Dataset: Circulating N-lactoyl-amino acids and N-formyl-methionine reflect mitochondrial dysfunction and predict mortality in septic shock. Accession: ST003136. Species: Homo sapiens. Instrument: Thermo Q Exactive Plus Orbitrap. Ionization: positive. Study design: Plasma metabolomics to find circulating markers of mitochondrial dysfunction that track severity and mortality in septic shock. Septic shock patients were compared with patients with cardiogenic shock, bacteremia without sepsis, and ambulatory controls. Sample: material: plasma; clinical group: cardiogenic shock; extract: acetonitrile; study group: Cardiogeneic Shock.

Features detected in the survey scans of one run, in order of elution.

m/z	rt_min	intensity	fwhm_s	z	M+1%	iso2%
114.055	5.13	4.4e5	15	-	-	-
96.068	5.13	4.3e5	5	-	-	-
86.060	5.13	4.2e5	13	-	-	-
205.097	5.13	3.7e5	13	-	-	-
243.095	5.13	3.7e5	6	-	-	-
111.055	5.13	3.4e5	14	-	-	-
123.044	5.13	3.1e5	12	-	-	-
186.076	5.13	2.8e5	7	-	-	-
328.102	5.13	2.8e5	9	-	-	-
504.207	5.13	2.7e5	5	-	-	-
159.076	5.13	2.5e5	6	-	-	-
220.118	5.13	2.3e5	6	-	-	-
221.113	5.13	2.2e5	6	-	-	-
245.150	5.13	2.1e5	19	-	-	-
339.038	5.13	2.1e5	9	-	-	-
119.049	5.13	2.0e5	10	-	-	-
331.128	5.13	2.0e5	5	-	-	-
256.069	5.13	1.7e5	5	-	-	-
160.060	5.13	1.4e5	9	-	-	-
380.095	5.13	1.4e5	7	-	-	-
663.298	5.13	1.2e5	12	-	-	-
413.096	5.13	1.1e5	15	-	-	-
113.071	5.13	1.1e5	20	-	-	-
273.058	5.13	1.1e5	5	-	-	-
641.317	5.13	9.6e4	8	-	-	-
238.155	5.13	9.5e4	7	-	-	-
144.982	5.13	8.4e4	12	-	-	-
409.112	5.13	8.0e4	7	-	-	-
283.116	5.13	7.7e4	6	-	-	-
119.016	5.15	7.5e5	7	-	-	-
152.071	5.15	7.3e5	8	-	-	-
80.948	5.15	6.1e5	8	-	-	-
120.081	5.15	6.0e5	15	-	-	-
317.056	5.15	5.6e5	12	1	13	-
334.093	5.15	5.6e5	7	-	-	-
123.055	5.15	4.1e5	7	-	-	-
150.077	5.15	3.8e5	7	-	-	-
340.113	5.15	2.9e5	8	-	-	-
158.045	5.15	2.7e5	7	-	-	-
126.055	5.15	2.6e5	8	-	-	-
82.945	5.15	2.5e5	8	-	-	-
133.061	5.15	2.4e5	5	-	-	-
175.071	5.15	2.3e5	7	-	-	-
238.074	5.15	2.2e5	6	-	-	-
87.044	5.15	2.2e5	7	-	-	-
554.144	5.15	1.8e5	6	-	-	-
591.314	5.15	1.8e5	8	-	-	-
241.129	5.15	1.7e5	6	-	-	-
209.092	5.15	1.6e5	13	-	-	-
586.358	5.15	1.5e5	5	-	-	-
184.072	5.15	1.5e5	6	-	-	-
96.044	5.15	1.3e5	21	-	-	-
247.060	5.15	1.3e5	10	-	-	-
172.072	5.15	1.2e5	9	-	-	-
118.065	5.15	1.2e5	13	-	-	-
271.075	5.15	1.0e5	10	-	-	-
104.053	5.15	8.9e4	13	-	-	-
386.146	5.15	7.1e4	8	-	-	-
224.095	5.15	5.2e4	12	-	-	-
161.092	5.17	7.0e5	7	-	-	-
150.058	5.17	6.4e5	10	-	-	-
151.070	5.17	3.4e5	8	-	-	-
429.173	5.17	1.8e5	6	-	-	-
203.114	5.17	1.4e5	9	-	-	-
109.029	5.17	1.2e5	9	-	-	-
328.139	5.17	1.1e5	8	-	-	-
175.119	5.17	9.0e4	13	-	-	-
88.039	5.17	7.9e4	7	-	-	-
357.278	5.17	7.4e4	5	-	-	-
145.050	5.19	5.8e5	9	-	-	-
269.074	5.19	4.5e5	5	-	-	-
89.042	5.19	4.4e5	9	-	-	-
458.202	5.19	4.2e5	5	-	-	-
97.028	5.19	3.6e5	9	-	-	-
463.157	5.19	3.6e5	6	1	25	-
326.087	5.19	3.4e5	3	-	-	-
127.039	5.19	3.2e5	9	-	-	-
163.060	5.19	3.0e5	8	-	-	-
144.066	5.19	3.0e5	14	-	-	-
624.337	5.19	2.7e5	6	-	-	-
642.347	5.19	2.4e5	6	-	-	-
102.045	5.19	2.2e5	8	-	-	-
686.312	5.19	1.9e5	5	-	-	-
133.032	5.19	1.9e5	9	-	-	-
239.106	5.19	1.6e5	10	-	-	-
483.147	5.19	1.6e5	6	-	-	-
133.059	5.19	1.4e5	8	-	-	-
365.105	5.19	1.4e5	12	-	-	-
662.314	5.19	1.3e5	7	-	-	-
235.071	5.19	1.3e5	8	-	-	-
248.089	5.19	1.2e5	6	-	-	-
169.080	5.19	1.1e5	9	-	-	-
146.060	5.19	8.6e4	12	-	-	-
145.061	5.19	8.4e4	9	-	-	-
185.103	5.19	8.2e4	7	-	-	-
178.071	5.19	8.0e4	7	-	-	-
99.044	5.19	7.8e4	9	-	-	-
348.069	5.19	7.0e4	5	-	-	-
112.076	5.19	6.3e4	13	-	-	-
130.077	5.19	6.3e4	11	-	-	-
402.146	5.19	6.1e4	7	-	-	-
206.102	5.19	4.6e4	14	-	-	-
166.086	5.21	9.5e5	12	-	-	-
162.076	5.21	8.0e5	11	-	-	-
156.077	5.21	6.1e5	14	-	-	-
168.096	5.21	3.8e5	11	-	-	-
646.319	5.21	3.0e5	6	-	-	-
188.071	5.21	3.0e5	13	-	-	-
281.113	5.21	2.7e5	6	-	-	-
254.088	5.21	2.4e5	7	-	-	-
218.139	5.21	2.0e5	7	-	-	-
91.054	5.21	2.0e5	16	-	-	-
390.105	5.21	1.8e5	14	-	-	-
105.068	5.21	1.3e5	5	-	-	-
421.151	5.21	1.3e5	5	-	-	-
390.138	5.21	1.2e5	12	-	-	-
281.164	5.21	1.2e5	5	-	-	-
150.086	5.21	1.1e5	9	-	-	-
479.202	5.21	1.0e5	10	-	-	-
301.118	5.21	9.8e4	8	-	-	-
258.119	5.21	9.4e4	6	-	-	-
392.166	5.21	8.8e4	8	-	-	-
407.075	5.21	7.7e4	26	-	-	-
415.132	5.21	7.6e4	6	-	-	-
133.105	5.21	6.8e4	12	-	-	-
291.118	5.21	6.7e4	7	-	-	-
192.087	5.21	6.1e4	14	-	-	-
87.055	5.21	5.7e4	18	-	-	-
246.170	5.21	5.5e4	5	-	-	-
121.084	5.21	5.2e4	7	-	-	-
132.066	5.23	9.4e5	7	-	-	-
80.049	5.23	6.4e5	61	-	-	-
283.140	5.23	3.3e5	6	-	-	-
403.141	5.23	2.8e5	15	-	-	-
215.139	5.23	2.7e5	23	-	-	-
261.088	5.23	2.5e5	14	-	-	-
202.068	5.23	1.7e5	5	-	-	-
285.116	5.23	1.6e5	5	-	-	-
307.026	5.23	1.5e5	8	-	-	-
203.102	5.23	1.3e5	11	-	-	-
208.089	5.23	1.2e5	7	-	-	-
431.166	5.23	1.1e5	5	-	-	-
313.046	5.23	1.1e5	13	-	-	-
128.107	5.23	1.0e5	25	-	-	-
269.136	5.23	9.3e4	5	-	-	-
232.118	5.23	8.8e4	8	-	-	-
418.156	5.23	7.4e4	9	-	-	-
303.170	5.23	5.9e4	9	-	-	-
130.159	5.23	5.1e4	14	-	-	-
806.568	5.23	3.9e4	9	-	-	-
413.141	5.25	9.7e5	5	1	17	-
308.141	5.25	9.5e5	4	-	-	-
146.092	5.25	8.4e5	6	-	-	-
245.083	5.25	6.7e5	4	-	-	-
240.061	5.25	6.5e5	5	-	-	-
372.136	5.25	5.9e5	5	-	-	-
164.092	5.25	4.0e5	6	-	-	-
229.088	5.25	3.9e5	4	-	-	-
202.082	5.25	3.7e5	5	-	-	-
162.112	5.25	3.2e5	7	-	-	-
161.038	5.25	3.2e5	6	-	-	-
81.045	5.25	2.7e5	8	-	-	-
191.103	5.25	2.7e5	6	-	-	-
112.051	5.25	1.8e5	7	-	-	-
147.113	5.25	1.6e5	14	-	-	-
271.092	5.25	1.6e5	5	-	-	-
349.151	5.25	1.6e5	5	-	-	-
188.092	5.25	1.5e5	11	-	-	-
281.100	5.25	1.4e5	4	-	-	-
321.081	5.25	1.4e5	6	-	-	-
249.085	5.25	1.3e5	13	-	-	-
758.569	5.25	1.2e5	17	1	51	-
187.071	5.25	1.2e5	13	-	-	-
170.092	5.25	1.1e5	18	-	-	-
267.120	5.25	9.6e4	7	-	-	-
136.062	5.25	9.5e4	12	-	-	-
189.123	5.25	8.2e4	5	-	-	-
169.061	5.25	7.7e4	16	-	-	-
139.050	5.25	7.1e4	13	-	-	-
187.108	5.25	7.0e4	7	-	-	-
287.070	5.25	6.6e4	6	-	-	-
471.260	5.25	6.5e4	5	-	-	-
128.071	5.27	6.8e5	7	1	8	-
191.018	5.27	5.1e5	8	-	-	-
205.118	5.27	4.8e5	8	1	10	-
157.097	5.27	4.0e5	7	-	-	-
285.156	5.27	3.9e5	6	-	-	-
334.139	5.27	3.1e5	5	1	14	-
190.107	5.27	2.8e5	10	-	-	-
110.071	5.27	2.2e5	15	-	-	-
200.014	5.27	1.8e5	10	-	-	-
162.104	5.27	1.3e5	5	-	-	-
208.118	5.27	1.1e5	6	-	-	-
324.149	5.27	9.8e4	5	-	-	-
258.109	5.27	9.4e4	5	-	-	-
194.102	5.27	8.8e4	15	-	-	-
270.121	5.27	8.5e4	5	-	-	-
227.139	5.27	8.2e4	8	-	-	-
110.060	5.27	7.0e4	17	-	-	-
202.011	5.27	6.3e4	6	-	-	-
210.062	5.29	4.1e5	6	-	-	-
337.064	5.29	3.1e5	6	-	-	-
262.129	5.29	2.6e5	6	-	-	-
227.103	5.29	1.6e5	6	-	-	-
213.123	5.29	7.7e4	7	-	-	-
126.030	5.29	6.2e4	5	-	-	-
208.100	5.29	5.9e4	7	-	-	-
159.113	5.29	5.8e4	19	-	-	-
101.071	5.29	5.6e4	16	-	-	-
199.180	5.29	4.2e4	11	-	-	-
119.085	5.29	4.2e4	7	-	-	-
217.107	5.29	3.8e4	9	-	-	-
206.067	5.29	3.8e4	9	-	-	-
255.145	5.29	3.6e4	6	-	-	-
346.222	5.31	3.0e5	6	1	17	-
170.033	5.31	2.0e5	6	-	-	-
469.244	5.31	1.7e5	7	1	35	-
337.142	5.31	1.0e5	14	-	-	-
228.098	5.31	9.1e4	6	-	-	-
114.091	5.33	8.5e5	16	1	7	7
88.076	5.33	5.5e5	39	-	-	-
267.109	5.33	2.3e5	6	-	-	-
344.207	5.33	2.3e5	11	1	14	-
173.056	5.33	1.6e5	5	-	-	-
100.039	5.33	7.6e4	33	-	-	-
146.118	5.33	4.8e4	9	-	-	-
230.139	5.33	3.9e4	10	-	-	-
126.066	5.33	3.8e4	9	-	-	-
212.999	5.35	5.5e5	5	-	-	-
159.076	5.35	3.9e5	6	-	-	-
131.082	5.35	3.5e5	6	-	-	-
93.065	5.35	3.5e5	5	-	-	-
161.092	5.35	3.5e5	5	-	-	-
230.186	5.35	2.0e5	9	1	14	-
75.055	5.35	1.7e5	18	-	-	-
531.182	5.35	1.7e5	5	-	-	-
255.107	5.35	1.0e5	5	-	-	-
272.134	5.35	8.1e4	5	-	-	-
247.129	5.35	5.2e4	5	-	-	-
150.039	5.35	4.8e4	5	-	-	-
175.144	5.35	3.9e4	7	-	-	-
226.155	5.35	3.5e4	5	-	-	-
273.108	5.37	5.1e5	5	-	-	-
228.974	5.37	3.0e5	4	-	-	-
245.107	5.37	2.5e5	5	-	-	-
378.139	5.37	1.1e5	5	-	-	-
160.108	5.37	1.0e5	5	-	-	-
76.076	5.37	5.7e4	9	-	-	-
104.992	5.37	5.3e4	9	-	-	-
326.125	5.37	5.1e4	10	-	-	-
219.027	5.39	5.3e5	5	-	-	-
225.047	5.39	4.0e5	4	-	-	-
147.022	5.39	2.1e5	5	-	-	-
200.128	5.39	1.2e5	6	-	-	-
218.043	5.39	9.5e4	6	-	-	-
97.076	5.39	9.2e4	7	-	-	-
161.100	5.39	6.9e4	10	-	-	-
216.123	5.39	6.8e4	5	-	-	-
203.139	5.41	7.5e5	4	-	-	-
244.947	5.41	5.4e5	8	-	-	-
298.813	5.41	1.4e5	5	-	-	-
158.021	5.43	5.4e5	5	-	-	-
376.788	5.43	4.1e5	6	-	-	-
476.744	5.43	1.5e5	5	-	-	-
176.128	5.43	5.9e4	6	-	-	-
267.111	5.45	5.2e5	9	-	-	-
198.053	5.45	3.9e5	6	-	-	-
136.932	5.45	3.2e5	13	-	-	-
191.982	5.45	2.7e5	7	-	-	-
242.079	5.45	1.6e5	8	-	-	-
414.762	5.45	1.5e5	16	-	-	-
169.961	5.45	1.4e5	11	-	-	-
279.110	5.45	1.4e5	8	-	-	-
179.982	5.45	1.3e5	5	-	-	-
375.098	5.45	1.3e5	7	-	-	-
314.845	5.45	8.0e4	5	-	-	-
472.785	5.47	6.7e5	14	-	-	-
630.781	5.47	4.5e5	7	-	-	-
512.874	5.47	4.2e5	7	-	-	-
668.736	5.47	3.8e5	7	-	-	-
428.795	5.47	3.5e5	15	-	-	-
570.762	5.47	3.4e5	7	-	-	-
256.982	5.47	3.0e5	7	-	-	-
766.713	5.47	2.9e5	12	-	-	-
608.717	5.47	2.9e5	6	-	-	-
474.783	5.47	2.8e5	14	-	-	-
214.084	5.47	2.8e5	6	-	-	-
532.806	5.47	2.6e5	7	-	-	-
376.825	5.47	2.6e5	13	-	-	-
706.694	5.47	2.4e5	7	-	-	-
632.759	5.47	2.1e5	6	-	-	-
430.794	5.47	2.0e5	7	-	-	-
624.749	5.47	1.9e5	8	-	-	-
526.772	5.47	1.7e5	13	-	-	-
263.002	5.47	1.7e5	11	-	-	-
610.717	5.47	1.6e5	14	-	-	-
806.649	5.47	1.5e5	5	-	-	-
510.741	5.47	1.5e5	14	-	-	-
124.923	5.47	1.5e5	14	-	-	-
588.751	5.47	1.5e5	5	-	-	-
166.951	5.47	1.5e5	11	-	-	-
670.716	5.47	1.3e5	6	-	-	-
140.918	5.47	1.3e5	14	-	-	-
123.920	5.47	1.3e5	10	-	-	-
454.832	5.47	1.3e5	10	-	-	-
222.900	5.47	1.1e5	12	-	-	-
534.805	5.47	1.1e5	15	-	-	-
318.878	5.49	9.6e5	8	-	-	-
486.837	5.49	9.5e5	12	-	-	-
628.803	5.49	9.5e5	12	1	12	51
532.845	5.49	7.9e5	7	1	12	-
112.896	5.49	7.8e5	14	-	-	-
374.809	5.49	7.0e5	15	-	-	-
414.897	5.49	6.8e5	7	-	-	-
434.867	5.49	6.7e5	7	-	-	-
584.815	5.49	6.0e5	6	-	-	-
862.714	5.49	5.8e5	7	-	-	-
822.779	5.49	5.8e5	6	-	-	-
220.901	5.49	5.5e5	12	-	-	-
630.823	5.49	4.6e5	6	-	-	-
824.777	5.49	4.2e5	6	-	-	-
864.711	5.49	4.1e5	7	-	-	-
185.939	5.49	4.1e5	5	-	-	-
110.027	5.49	3.5e5	6	-	-	-
388.860	5.49	3.3e5	13	-	-	-
804.671	5.49	3.3e5	5	-	-	-
960.691	5.49	3.0e5	8	-	-	-
376.806	5.49	3.0e5	7	-	-	-
610.851	5.49	2.8e5	5	-	-	-
920.757	5.49	2.8e5	3	-	-	-
586.812	5.49	2.8e5	7	-	-	-
670.737	5.49	2.6e5	12	-	-	-
109.917	5.49	2.6e5	12	-	-	-
294.879	5.49	2.5e5	13	-	-	-
638.738	5.49	2.4e5	6	1	40	-
356.855	5.49	2.3e5	8	-	-	-
728.799	5.49	2.3e5	5	-	-	-
474.803	5.49	2.3e5	6	-	-	-
416.895	5.49	2.3e5	6	-	-	-
138.934	5.49	2.2e5	9	-	-	-
320.877	5.49	2.2e5	8	-	-	-
98.926	5.49	2.2e5	15	-	-	-
632.782	5.49	2.1e5	13	-	-	-
572.761	5.49	2.1e5	7	-	-	-
687.724	5.49	1.8e5	7	-	-	-
806.668	5.49	1.8e5	8	-	-	-
572.780	5.49	1.8e5	7	-	-	-
308.850	5.49	1.6e5	8	-	-	-
140.942	5.49	1.6e5	12	-	-	-
618.770	5.49	1.6e5	6	-	-	-
514.872	5.49	1.5e5	7	-	-	-
514.832	5.49	1.4e5	9	-	-	-
276.868	5.49	1.4e5	10	-	-	-
715.748	5.49	1.3e5	6	-	-	-
416.855	5.49	1.3e5	9	-	-	-
552.809	5.49	1.3e5	5	-	-	-
612.850	5.49	1.2e5	7	-	-	-
686.727	5.49	1.1e5	9	-	-	-
722.725	5.49	1.0e5	10	-	-	-
351.099	5.49	9.4e4	12	-	-	-
358.853	5.49	7.9e4	5	-	-	-
310.847	5.49	7.9e4	7	-	-	-
338.851	5.49	7.2e4	5	-	-	-
139.914	5.49	6.2e4	6	-	-	-
530.827	5.51	8.7e5	12	1	12	50
132.066	5.51	8.5e5	6	-	-	-
138.919	5.51	7.3e5	16	-	-	-
194.905	5.51	5.8e5	13	-	-	-
265.035	5.51	4.3e5	6	-	-	-
207.977	5.51	3.7e5	6	-	-	-
121.923	5.51	3.6e5	13	-	-	-
488.835	5.51	3.5e5	12	-	-	-
84.911	5.51	3.0e5	15	-	-	-
138.933	5.51	2.6e5	10	-	-	-
114.893	5.51	2.5e5	10	-	-	-
189.123	5.51	2.1e5	6	-	-	-
854.814	5.51	2.1e5	5	-	-	-
758.839	5.51	1.9e5	6	-	-	-
662.860	5.51	1.8e5	5	-	-	-
227.079	5.51	1.7e5	5	-	-	-
432.851	5.51	1.7e5	13	-	-	-
390.858	5.51	1.7e5	10	-	-	-
236.903	5.51	1.7e5	10	-	-	-
597.810	5.51	1.6e5	7	-	-	-
894.750	5.51	1.5e5	6	-	-	-
922.753	5.51	1.4e5	7	-	-	-
902.648	5.51	1.4e5	9	-	-	-
466.904	5.51	1.4e5	6	-	-	-
365.916	5.51	1.3e5	6	-	-	-
83.222	5.51	1.2e5	9	-	-	-
178.865	5.51	1.1e5	12	-	-	-
315.879	5.51	9.9e4	9	-	-	-
534.824	5.51	8.1e4	7	-	-	-
866.702	5.51	8.0e4	9	-	-	-
660.862	5.53	9.6e5	7	-	-	-
687.888	5.53	9.4e5	5	-	-	-
319.910	5.53	8.5e5	6	-	-	-
404.866	5.53	8.4e5	6	-	-	-
464.905	5.53	8.1e5	6	-	-	-
224.943	5.53	7.0e5	7	-	-	-
